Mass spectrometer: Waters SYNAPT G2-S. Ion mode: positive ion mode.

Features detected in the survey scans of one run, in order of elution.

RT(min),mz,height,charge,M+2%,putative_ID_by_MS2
8.50,361.2725,8.7e5,1,-,
8.50,544.3366,7.3e5,1,-,
8.50,184.0731,4.7e5,1,-,
8.50,385.2723,2.1e5,1,-,
8.50,337.2726,1.8e5,-,-,
8.50,524.2722,1.0e5,-,-,
8.50,269.2258,1.8e4,-,-,
8.50,124.9996,1.5e4,-,-,
8.50,203.1791,1.4e4,-,-,
8.50,287.2358,4.3e3,-,-,
8.50,497.1566,4.2e3,-,-,
8.50,131.0853,3.7e3,-,-,
8.50,558.2108,2.9e3,-,-,
8.57,566.3183,7.0e4,1,-,
8.57,364.2812,5.1e4,1,-,
8.65,520.3372,2.5e6,1,-,LPC 18:2; C26H50NO7P [M+H]+
8.65,542.3188,3.6e5,1,-,
8.65,387.2877,5.2e4,-,-,
8.65,502.3263,4.7e4,-,-,
8.65,104.1069,1.9e4,-,-,
8.65,548.2947,1.1e4,-,-,
8.65,240.0989,7.9e3,-,-,
8.71,533.3631,2.0e5,-,-,
8.71,489.3374,1.7e5,1,-,
8.71,577.3889,1.6e5,-,-,
8.71,445.3115,1.6e5,-,-,
8.71,313.2339,1.3e5,-,-,
8.71,621.4147,1.1e5,-,-,
8.71,665.4408,5.4e4,-,-,
8.71,505.3104,2.3e4,1,-,
8.71,637.3886,1.7e4,-,-,
8.71,319.2236,7.4e3,-,-,
8.71,329.2078,5.8e3,-,-,
8.71,466.2877,5.1e3,-,-,
8.71,133.0857,3.9e3,-,-,
8.71,293.2087,3.4e3,-,-,
8.71,487.2282,2.6e3,-,-,
8.78,546.3524,2.7e5,1,-,LPC 20:3; C28H52NO7P [M+H]+
8.78,401.2855,1.6e5,-,-,
8.78,303.2308,4.2e4,-,-,
8.78,504.3057,1.7e4,-,-,
8.78,363.2875,1.5e4,-,-,
8.78,461.2839,1.2e4,-,-,
8.78,335.2774,1.1e4,-,-,
8.78,215.1791,9.0e3,-,-,
8.78,530.3176,8.7e3,-,-,
8.78,175.1477,6.6e3,-,-,
8.78,645.3273,2.9e3,-,-,
8.86,365.1347,6.3e4,-,-,
8.86,832.5716,4.1e3,-,-,
8.86,124.9643,3.2e3,-,-,
8.86,789.6126,2.9e3,-,-,
8.92,496.3388,8.7e6,1,8,LPC 16:0; C24H50NO7P [M+H]+
8.92,518.3192,9.1e5,1,-,C24H50NNaO7P+
8.92,478.3270,5.4e5,1,-,
8.92,184.0731,2.6e5,-,-,
8.92,104.1069,2.0e5,-,-,
8.92,454.2907,1.3e5,-,-,
8.92,459.2461,7.9e4,-,-,
8.92,534.2929,7.4e4,-,-,
8.92,313.2726,6.1e4,-,-,
8.92,524.2973,2.8e4,-,-,
8.92,124.9997,1.2e4,-,-,
8.92,282.2778,6.7e3,-,-,
8.92,523.2985,3.8e3,-,-,
9.01,301.2153,5.7e3,1,-,
9.01,718.5308,5.2e3,-,-,
9.01,652.3786,4.6e3,-,-,
9.01,385.3307,3.6e3,-,-,
9.01,610.3329,2.7e3,-,-,
9.07,522.3531,4.7e6,1,5,LPC 18:1; C26H52NO7P [M+H]+
9.07,544.3346,5.7e5,1,-,
9.07,480.3062,3.2e5,-,-,C23H47NO7P+
9.07,504.3424,1.0e5,-,-,
9.07,339.2882,4.9e4,-,-,
9.07,636.3829,2.8e4,-,-,
9.07,658.3669,6.6e3,-,-,
9.15,510.3529,1.4e5,1,-,
9.15,580.3582,6.7e4,1,-,
9.15,738.5011,3.3e4,-,-,
9.15,285.2202,3.2e4,-,-,
9.15,532.3345,2.2e4,-,-,
9.15,602.3400,1.8e4,-,-,
9.15,538.3112,1.6e4,-,-,
9.15,121.1011,4.4e3,-,-,
9.15,657.3641,3.7e3,-,-,
9.15,645.3315,3.0e3,-,-,
9.21,771.4829,3.3e4,-,-,
9.21,676.4139,2.7e4,-,-,
9.21,364.2812,2.4e4,-,-,
9.21,616.3557,1.9e4,-,-,
9.21,621.3939,1.3e4,-,-,
9.21,634.3677,9.9e3,-,-,
9.21,767.5316,9.9e3,-,-,
9.21,794.5610,7.8e3,1,-,
9.21,445.2877,5.3e3,-,-,
9.21,552.3271,5.3e3,-,-,
9.21,459.2686,3.8e3,-,-,
9.28,595.3784,6.4e4,-,-,
9.28,606.3738,2.0e4,1,22,
9.28,429.3166,1.9e4,-,-,
9.28,507.3263,1.4e4,-,-,
9.28,732.4421,3.6e3,-,-,
9.36,463.3008,2.7e4,-,-,
9.36,321.2391,8.7e3,-,-,
9.42,764.5186,1.6e5,1,23,PE 38:6; C43H74NO8P [M+H]+
9.42,787.6647,5.7e4,1,15,
9.42,768.5494,5.5e4,1,28,
9.42,790.5337,5.0e4,1,-,
9.42,813.6804,3.3e4,1,29,
9.42,623.4999,2.5e4,1,13,
9.42,311.2358,2.0e4,-,-,
9.42,718.5344,1.2e4,1,-,
9.42,629.3932,9.6e3,-,-,
9.42,563.3545,9.2e3,-,-,
9.42,627.5312,9.1e3,1,-,
9.42,585.3681,8.5e3,-,-,
9.42,740.5176,7.9e3,1,-,
9.42,651.4068,6.9e3,-,-,
9.42,634.4047,6.2e3,-,-,
9.42,649.5155,5.8e3,1,-,
9.42,571.3426,4.9e3,-,-,
9.42,560.8764,4.6e3,-,-,
9.42,577.5153,3.9e3,-,-,
9.42,583.3906,3.5e3,-,-,
9.42,714.5031,3.2e3,-,-,
9.51,804.5476,1.3e6,1,-,
9.51,782.5658,1.2e6,1,-,
9.51,808.5805,2.5e5,1,22,
9.51,820.5216,2.0e5,1,-,
9.51,830.5627,1.7e5,1,15,
9.51,786.5948,6.4e4,1,-,PC 36:2; C44H84NO8P [M+H]+
9.51,550.3837,4.9e4,-,-,
9.51,828.5473,3.7e4,1,-,
9.51,687.4922,3.2e4,1,13,
9.51,745.4734,3.2e4,1,14,
9.51,846.5367,3.0e4,1,-,
9.51,786.5003,2.9e4,1,20,
9.51,788.6101,2.8e4,1,9,
9.51,809.6462,2.6e4,1,11,
9.51,744.5497,2.3e4,1,15,
9.51,792.5462,2.3e4,1,-,
9.51,834.5972,2.2e4,1,22,
9.51,756.5492,1.9e4,1,-,
9.51,519.3282,1.8e4,-,-,
9.51,703.4661,1.8e4,1,20,
9.51,658.4015,1.8e4,-,-,
9.51,497.3159,1.8e4,2,-,
9.51,778.5323,1.6e4,1,-,
9.51,824.5516,1.5e4,1,-,
9.51,835.6615,1.5e4,1,-,
9.51,475.3030,1.4e4,2,-,
9.51,812.6098,1.1e4,1,-,
9.51,541.3420,1.0e4,-,-,
9.51,844.5233,9.3e3,-,-,
9.51,762.5892,7.9e3,1,-,
9.51,716.5183,7.2e3,1,-,
9.51,761.4473,7.1e3,1,-,
9.51,527.3169,6.4e3,-,-,
9.51,508.3346,6.3e3,-,-,
9.51,494.8387,6.1e3,-,-,
9.51,341.2650,6.1e3,-,-,
9.51,621.4814,5.7e3,-,-,
9.51,742.5320,5.1e3,1,-,
9.51,549.3293,5.0e3,-,-,
9.51,665.5110,5.0e3,1,-,
9.51,483.2908,4.8e3,-,-,
9.51,826.5712,4.5e3,-,-,
9.51,802.4737,4.2e3,1,-,
9.51,613.3380,4.0e3,1,-,
9.51,802.5327,4.0e3,-,-,
9.51,806.5056,4.0e3,-,-,
9.51,603.5315,3.6e3,-,-,
9.51,660.4141,3.2e3,-,-,
9.51,575.2809,2.4e3,-,-,
9.51,735.5682,2.3e3,-,-,
9.57,524.3688,5.7e6,1,5,LPC 18:0; C26H54NO7P [M+H]+
9.57,546.3501,8.6e5,1,4,
9.57,482.3217,2.7e5,-,-,
9.57,562.3240,1.7e5,1,-,
9.57,506.3580,1.2e5,-,-,
9.57,487.2768,6.9e4,-,-,
9.57,464.3115,6.8e4,-,-,
9.57,517.3684,5.0e4,-,-,
9.57,341.3038,4.8e4,-,-,
9.57,795.5406,3.9e4,1,-,
9.57,751.5135,3.6e4,1,12,
9.57,473.3422,2.7e4,-,-,
9.57,504.3035,2.5e4,1,-,
9.57,707.4873,2.5e4,1,-,
9.57,839.5661,2.4e4,1,-,
9.57,811.5137,2.1e4,1,28,
9.57,767.4872,1.8e4,1,-,
9.57,746.5593,1.4e4,1,-,
9.57,790.5857,1.2e4,-,-,
9.57,723.4609,1.1e4,1,-,
9.57,814.5229,1.0e4,-,-,
9.57,702.5322,8.8e3,-,-,
9.57,453.2904,7.6e3,2,-,
9.57,818.6094,6.5e3,-,-,
9.57,774.5873,6.0e3,-,-,
9.57,337.2728,5.4e3,-,-,
9.57,730.5630,4.8e3,-,-,
9.57,689.5551,4.1e3,-,-,
9.57,263.2363,2.9e3,-,-,
9.65,531.3839,4.7e4,1,-,
9.65,575.4100,4.5e4,1,-,
9.65,282.2782,4.3e4,-,-,
9.65,487.3581,4.3e4,1,-,
9.65,619.4359,3.5e4,1,-,
9.65,663.4615,2.9e4,-,-,
9.65,679.4344,1.9e4,1,-,
9.65,672.4179,1.7e4,-,-,
9.65,591.3832,1.6e4,1,-,
9.65,635.4083,1.5e4,-,-,
9.65,570.4546,1.3e4,-,-,
9.65,526.4285,1.1e4,1,-,
9.65,614.4805,1.1e4,-,-,
9.65,658.5058,1.1e4,-,-,
9.65,554.4597,9.7e3,1,-,
9.65,510.4337,8.9e3,-,-,
9.65,598.4860,8.7e3,-,-,
9.65,503.3317,8.1e3,1,-,
9.65,482.4026,4.9e3,-,-,
9.65,599.4970,4.4e3,-,-,
9.65,465.3764,3.2e3,-,-,
9.71,443.3325,4.2e4,1,-,
9.71,399.3064,3.5e4,1,-,
9.71,355.2811,2.1e4,-,-,
9.71,608.3892,1.6e4,1,-,
9.71,630.3708,1.3e4,-,-,
9.71,820.5817,1.2e4,1,-,
9.71,466.4078,6.2e3,-,-,
9.71,170.0962,6.2e3,-,-,
9.71,698.4342,5.9e3,-,-,
9.71,459.3049,4.1e3,-,-,
9.71,229.1407,2.3e3,-,-,
9.78,311.2551,2.4e4,-,-,
9.78,708.4158,1.2e4,-,-,
9.78,842.5648,7.8e3,1,-,
9.78,580.3567,4.7e3,-,-,
9.78,792.5870,4.5e3,-,-,
9.78,566.3415,4.1e3,-,-,
9.78,686.4346,3.1e3,-,-,
9.78,443.2703,3.1e3,-,-,
9.86,269.2257,2.5e5,-,-,
9.86,538.3840,1.8e4,-,-,
9.86,560.3655,1.1e4,-,-,
9.86,175.1480,6.2e3,-,-,
9.86,119.0853,6.1e3,-,-,
9.92,784.5802,2.9e5,1,-,
9.92,806.5616,2.0e5,1,-,
9.92,732.5502,1.3e5,1,12,
9.92,754.5321,9.8e4,1,-,
9.92,369.3502,6.6e4,1,-,
9.92,822.5333,4.3e4,-,-,
9.92,770.5058,2.1e4,-,-,
9.92,816.5366,1.4e4,-,-,
9.92,824.5408,8.0e3,1,-,
9.92,747.4909,5.3e3,1,-,
9.92,706.5346,3.5e3,-,-,
9.92,794.0556,2.9e3,1,-,
9.92,800.5300,2.8e3,-,-,
9.92,738.4550,2.4e3,-,-,
10.00,758.5656,1.3e6,1,11,
10.06,781.0484,1.0e4,1,-,
10.20,310.3094,1.4e4,-,-,
10.26,780.5474,1.4e6,1,-,
10.26,796.5211,2.8e5,1,17,
10.26,721.4739,3.4e4,1,12,
10.26,737.4480,8.9e3,1,-,
10.26,597.4828,3.7e3,-,-,
10.26,741.5214,3.2e3,1,-,
10.26,575.4995,2.9e3,1,-,
10.34,848.5361,8.5e3,1,-,
10.34,552.3987,3.5e3,-,-,
10.40,782.4959,1.1e4,-,-,
10.40,802.5291,9.9e3,-,-,
10.40,810.5199,6.1e3,1,-,
10.40,794.5322,4.0e3,-,-,
10.40,846.5502,3.7e3,1,-,
10.40,703.5707,3.7e3,1,-,
10.40,788.5231,3.2e3,1,-,
10.40,760.9824,2.7e3,-,-,
10.48,738.4620,3.0e3,-,-,
10.62,832.5761,3.9e3,1,-,
10.68,474.3487,1.6e4,-,-,
10.68,811.5992,4.2e3,-,-,
10.68,796.5793,3.3e3,1,14,
10.73,413.2646,1.3e4,-,-,
10.81,834.5963,2.9e4,1,19,PC 40:6; C48H84NO8P [M+H]+
10.95,643.5234,6.3e3,1,-,
10.95,659.4969,4.3e3,1,-,
10.95,581.4510,3.0e3,1,-,
11.01,645.4044,5.3e3,-,-,
11.01,555.4371,3.3e3,-,-,
11.01,790.5589,3.3e3,-,-,
11.09,848.5234,2.0e4,-,-,
11.09,838.5591,1.4e4,1,8,
11.09,846.5475,8.8e3,1,-,
11.09,617.5079,7.8e3,1,-,
11.15,804.4966,3.9e4,1,-,
11.15,794.5326,2.8e4,-,-,
11.15,802.5239,1.6e4,1,-,
11.15,760.4716,1.4e4,-,-,
11.15,818.5233,1.2e4,-,-,
11.15,769.5427,8.9e3,-,-,
11.15,791.5542,8.5e3,1,-,
11.15,783.5587,6.8e3,-,-,
11.15,838.5502,5.3e3,1,23,
11.15,633.4810,5.0e3,-,-,
11.15,830.5586,3.7e3,-,-,
11.15,764.5227,3.3e3,-,-,
11.15,784.4865,2.4e3,-,-,
11.21,708.4582,3.6e4,-,-,
11.21,312.3247,1.2e4,-,-,
11.29,828.5495,5.3e3,1,-,
11.42,628.5264,2.1e4,-,-,
11.42,605.4507,1.5e4,-,-,
11.42,229.1407,2.6e3,-,-,
11.48,555.4369,5.9e3,-,-,
11.48,779.5373,2.7e3,-,-,
11.56,217.1044,2.4e3,-,-,
11.62,613.4749,4.2e3,-,-,
11.62,629.4503,3.4e3,-,-,
11.76,708.5073,9.5e4,1,11,
11.76,663.4493,3.5e4,1,-,
11.76,685.4310,2.8e4,1,10,
11.76,701.4049,1.4e4,1,-,
11.76,736.5401,3.7e3,1,-,
11.76,800.5150,2.3e3,1,-,
11.82,804.5487,3.5e4,1,-,PC 38:7; C46H78NO8P [M+H]+
11.82,826.5311,1.6e4,1,16,
11.82,842.5048,7.1e3,1,-,
11.82,778.5335,4.3e3,-,-,
11.82,705.4807,3.8e3,1,-,
11.82,689.5094,3.0e3,1,-,
11.89,830.5647,5.0e4,1,-,
11.89,772.5801,2.7e3,1,-,
11.89,754.5335,2.6e3,1,24,
11.89,836.6110,2.3e3,1,25,
12.03,810.5963,3.4e4,1,13,PC 38:4; C46H84NO8P [M+H]+
12.03,848.5524,8.7e3,1,-,
12.50,792.5479,2.9e3,-,-,
12.56,780.5497,5.6e4,1,-,PC 36:5; C44H78NO8P [M+H]+
12.56,802.5321,2.5e4,1,-,C44H78NNaO8P+
12.56,818.5052,1.1e4,1,23,
12.56,742.5144,4.4e3,-,-,
12.62,821.5177,2.7e3,1,-,
12.70,730.5331,4.1e3,1,-,
12.75,833.5839,2.8e4,1,-,
12.83,269.2259,6.7e3,1,-,
12.97,846.5243,1.0e4,1,-,
13.03,829.0482,2.6e3,-,-,
13.22,124.0867,1.0e4,1,-,
13.22,128.1434,4.5e3,-,-,
13.22,102.1276,2.9e3,-,-,
13.30,103.9556,1.6e4,-,-,
13.30,144.9820,8.1e3,-,-,
13.30,105.9537,7.4e3,-,-,
13.30,359.2386,5.0e3,1,-,
13.30,146.9802,3.8e3,-,-,
13.30,229.1406,2.8e3,-,-,
13.30,830.0502,2.6e3,-,-,
13.30,743.5651,2.4e3,-,-,
13.36,828.5473,2.1e5,1,-,C46H80NO8P [M+Na]+
13.36,830.5609,1.7e5,1,-,
13.36,844.5211,1.2e5,1,-,
13.36,846.5337,9.3e4,-,-,
13.36,778.5312,3.4e4,1,-,
13.36,786.5012,8.6e3,-,-,
13.36,816.5428,8.5e3,-,-,
13.36,818.5619,6.4e3,1,-,
13.36,842.5594,5.1e3,-,-,
13.36,806.0565,4.0e3,-,-,
13.36,812.5067,2.4e3,-,-,
13.36,772.4864,2.3e3,-,-,
13.45,782.5647,1.6e6,1,11,
13.45,806.5643,8.4e5,1,-,C46H81NO8P+
13.45,808.5790,6.9e5,1,17,
13.45,760.5808,5.7e5,1,10,PC 34:1; C42H82NO8P [M+H]+
13.45,786.5963,4.4e5,1,14,PC 36:2; C44H84NO8P [M+H]+
13.45,804.5469,3.9e5,1,-,
13.45,764.5183,3.1e5,1,25,PE 38:6; C43H74NO8P [M+H]+
13.45,820.5211,2.0e5,1,21,
13.45,756.5488,1.4e5,1,-,
13.45,832.5778,1.2e5,1,-,
13.45,790.5333,1.1e5,1,-,
13.45,786.4998,8.6e4,1,-,
13.45,780.5478,7.5e4,1,-,
13.45,787.6638,7.4e4,1,-,
13.45,768.5491,6.7e4,1,-,
13.45,824.5514,6.6e4,-,-,
13.45,758.5620,6.0e4,1,-,
13.45,716.5185,5.2e4,1,-,
13.45,734.5658,5.2e4,1,-,
13.45,623.4995,4.9e4,1,24,
13.45,792.5463,4.6e4,1,29,
13.45,740.5172,4.3e4,1,-,
13.45,738.5010,4.2e4,1,-,
